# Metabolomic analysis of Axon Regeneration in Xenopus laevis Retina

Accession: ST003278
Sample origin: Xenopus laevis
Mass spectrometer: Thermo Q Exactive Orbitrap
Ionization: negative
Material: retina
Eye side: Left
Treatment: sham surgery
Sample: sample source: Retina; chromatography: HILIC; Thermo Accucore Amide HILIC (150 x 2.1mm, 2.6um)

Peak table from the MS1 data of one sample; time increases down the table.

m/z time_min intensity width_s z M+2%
189.9309 0.06 4.2e4 4 - -
157.8703 0.06 3.2e4 5 - -
178.8147 0.06 3.0e4 4 - -
148.0064 0.06 3.0e4 4 - -
258.9159 0.06 2.7e4 4 - -
214.1346 0.06 2.7e4 4 - -
257.8193 0.06 2.5e4 6 - -
82.9528 0.06 2.4e4 7 - -
196.9464 0.06 2.4e4 6 - -
126.8799 0.06 2.3e4 4 - -
190.9999 0.06 2.1e4 5 - -
256.0495 0.06 2.1e4 6 - -
116.9274 0.06 1.8e4 5 - -
185.8650 0.06 1.7e4 5 - -
128.9585 0.13 3.1e4 5 - -
422.2304 0.13 1.1e4 6 - -
125.8991 0.13 8.1e3 5 - -
172.0906 0.13 5.2e3 12 - -
158.9516 0.13 4.0e3 7 - -
94.0016 0.13 2.9e3 8 - -
70.6020 0.13 2.4e3 3 - -
160.8428 0.19 2.5e4 5 - -
173.0841 0.19 7.5e3 3 - -
240.8552 0.19 4.2e3 9 - -
92.0058 0.20 4.5e4 4 - -
93.0067 0.20 1.8e4 4 - -
179.8616 0.22 1.1e4 5 - -
187.8936 0.22 8.6e3 4 - -
171.8313 0.22 7.5e3 13 - -
87.7170 0.22 6.4e3 4 - -
213.9821 0.22 4.5e3 4 - -
159.9935 0.22 4.4e3 7 - -
362.9700 0.22 4.4e3 5 - -
196.8521 0.22 2.6e3 10 - -
189.8917 0.22 2.6e3 6 - -
190.8579 0.22 2.5e3 6 - -
81.9769 0.25 2.2e3 22 - -
112.9869 0.29 4.0e3 6 - -
203.7986 0.34 3.8e3 6 - -
210.8836 0.34 2.9e3 15 - -
789.4080 0.34 2.7e3 4 - -
128.9318 0.34 2.6e3 8 - -
172.9406 0.34 2.2e3 12 - -
182.8959 0.36 1.6e4 3 - -
173.0844 0.36 1.1e4 5 - -
227.7934 0.36 1.1e4 5 - -
105.9592 0.36 1.0e4 6 - -
230.7661 0.36 9.7e3 6 - -
228.9939 0.36 7.2e3 6 - -
125.8992 0.36 5.9e3 5 - -
325.8333 0.36 4.3e3 6 - -
154.9228 0.36 3.7e3 6 - -
87.7141 0.36 3.5e3 7 - -
87.7122 0.36 3.4e3 10 - -
92.9268 0.36 2.7e3 12 - -
263.1151 0.36 2.4e3 7 - -
144.9225 0.36 2.4e3 12 - -
128.9585 0.38 4.7e4 4 - -
146.9377 0.38 4.4e4 4 - -
257.8192 0.38 4.1e4 4 - -
248.9604 0.38 4.1e4 4 - -
186.1031 0.38 3.9e4 3 - -
189.9310 0.38 3.8e4 4 - -
421.2270 0.38 3.7e4 5 1 -
381.1603 0.38 3.6e4 5 1 30
159.8686 0.38 3.2e4 5 - -
193.8150 0.38 3.1e4 5 - -
255.8222 0.38 3.0e4 5 - -
164.0040 0.38 3.0e4 3 - -
135.9700 0.38 3.0e4 4 - -
214.1346 0.38 2.9e4 5 1 -
148.0064 0.38 2.8e4 5 - -
142.8957 0.38 2.8e4 8 - -
309.9585 0.38 2.8e4 4 - -
235.9259 0.38 2.6e4 4 - -
176.8166 0.38 2.6e4 4 - -
178.8148 0.38 2.5e4 5 - -
200.1188 0.38 2.5e4 5 1 -
123.9010 0.38 2.4e4 5 - -
191.8546 0.38 2.0e4 5 - -
258.9160 0.38 2.0e4 5 - -
129.9748 0.38 1.9e4 4 - -
316.9480 0.38 1.9e4 5 - -
102.9556 0.38 1.8e4 4 - -
179.9021 0.38 1.8e4 5 - -
214.8796 0.38 1.8e4 5 - -
126.8799 0.38 1.7e4 6 - -
209.8333 0.38 1.6e4 8 - -
256.0495 0.38 1.6e4 5 - -
188.9325 0.38 1.5e4 4 - -
232.7639 0.38 1.4e4 4 - -
138.0046 0.38 1.4e4 5 - -
234.7614 0.38 1.4e4 4 - -
231.9315 0.38 1.4e4 5 - -
336.8591 0.38 1.4e4 5 - -
196.9465 0.38 1.3e4 4 - -
384.9357 0.38 1.3e4 4 - -
185.8651 0.38 1.3e4 6 - -
116.9274 0.38 1.3e4 4 - -
250.1117 0.38 1.2e4 5 - -
186.0013 0.38 1.1e4 6 - -
248.8870 0.38 1.1e4 7 - -
174.8642 0.38 1.1e4 6 - -
171.8703 0.38 1.1e4 6 - -
82.9528 0.38 1.0e4 4 - -
128.8770 0.38 1.0e4 6 - -
326.8300 0.38 1.0e4 4 - -
169.8732 0.38 1.0e4 6 - -
260.1406 0.38 9.9e3 4 - -
264.9347 0.38 9.8e3 5 - -
316.8011 0.38 9.4e3 4 - -
159.8778 0.38 9.3e3 3 - -
216.8767 0.38 8.8e3 5 - -
259.8163 0.38 8.6e3 7 - -
332.9222 0.38 8.4e3 7 - -
225.8970 0.38 8.3e3 6 - -
178.8797 0.38 8.0e3 6 - -
181.8992 0.38 7.9e3 7 - -
125.8980 0.38 7.8e3 4 - -
144.8927 0.38 7.7e3 7 - -
238.8582 0.38 7.4e3 6 - -
335.8622 0.38 7.4e3 5 - -
258.0466 0.38 7.3e3 4 - -
104.9527 0.38 7.3e3 8 - -
141.8671 0.38 7.1e3 5 - -
238.9316 0.38 7.1e3 6 - -
145.9408 0.38 6.9e3 4 - -
119.9459 0.38 6.8e3 8 - -
391.1892 0.38 6.8e3 5 - -
159.8443 0.38 6.7e3 5 - -
146.9650 0.38 6.7e3 5 - -
325.1845 0.38 6.6e3 7 - -
168.8747 0.38 6.6e3 4 - -
161.8749 0.38 6.5e3 8 - -
118.9297 0.38 6.4e3 6 - -
452.9230 0.38 6.3e3 9 - -
194.9237 0.38 6.0e3 6 - -
130.9566 0.38 5.9e3 7 - -
236.0959 0.38 5.9e3 7 - -
226.8011 0.38 5.9e3 4 - -
217.8652 0.38 5.6e3 7 - -
250.8841 0.38 5.3e3 15 - -
143.8641 0.38 5.2e3 5 - -
339.2001 0.38 5.2e3 6 - -
118.0036 0.38 5.2e3 5 - -
315.8044 0.38 5.1e3 7 - -
190.0035 0.38 5.1e3 4 - -
318.7984 0.38 5.1e3 8 - -
240.8552 0.38 5.0e3 6 - -
336.0780 0.38 4.9e3 5 - -
247.8902 0.38 4.8e3 5 - -
182.8993 0.38 4.8e3 10 - -
182.9880 0.38 4.7e3 7 - -
312.9732 0.38 4.7e3 4 - -
307.8563 0.38 4.6e3 5 - -
232.1090 0.38 4.6e3 6 - -
126.9348 0.38 4.6e3 18 - -
246.8047 0.38 4.2e3 13 - -
328.1281 0.38 4.2e3 6 - -
300.0968 0.38 4.0e3 5 - -
191.9284 0.38 4.0e3 4 - -
265.8510 0.38 4.0e3 5 - -
218.8169 0.38 3.9e3 5 - -
298.7406 0.38 3.7e3 8 - -
178.9036 0.38 3.7e3 7 - -
209.0614 0.38 3.6e3 8 - -
468.8970 0.38 3.5e3 22 - -
87.7149 0.38 3.5e3 4 - -
277.1307 0.38 3.3e3 3 - -
84.9499 0.38 3.3e3 13 - -
245.9473 0.38 3.1e3 6 - -
314.1125 0.38 3.0e3 5 - -
254.9057 0.38 2.9e3 4 - -
345.1835 0.38 2.8e3 5 - -
316.8746 0.38 2.8e3 10 - -
418.0811 0.38 2.6e3 10 - -
87.7163 0.38 2.5e3 5 - -
115.0025 0.38 2.4e3 7 - -
224.0772 0.38 2.3e3 9 - -
180.9723 0.41 1.6e4 4 - -
91.0010 0.41 6.0e3 14 - -
134.8678 0.43 2.6e3 7 - -
137.0081 0.48 4.0e4 4 - -
180.9724 0.48 3.4e4 3 - -
146.9377 0.48 2.6e4 4 - -
248.9604 0.48 2.6e4 4 - -
128.9585 0.48 2.5e4 4 - -
139.0009 0.48 2.4e4 8 - -
316.9480 0.48 1.4e4 4 - -
126.8799 0.48 1.0e4 4 - -
332.9220 0.48 6.6e3 4 - -
307.9608 0.57 3.5e4 8 - -
139.0009 0.57 3.1e4 4 - -
135.9699 0.57 1.2e4 4 - -
82.9528 0.57 1.1e4 7 - -
191.8544 0.57 1.0e4 7 - -
118.0134 0.57 8.0e3 4 - -
224.8032 0.57 6.0e3 4 - -
316.8012 0.57 5.7e3 9 - -
383.1573 0.57 5.5e3 9 - -
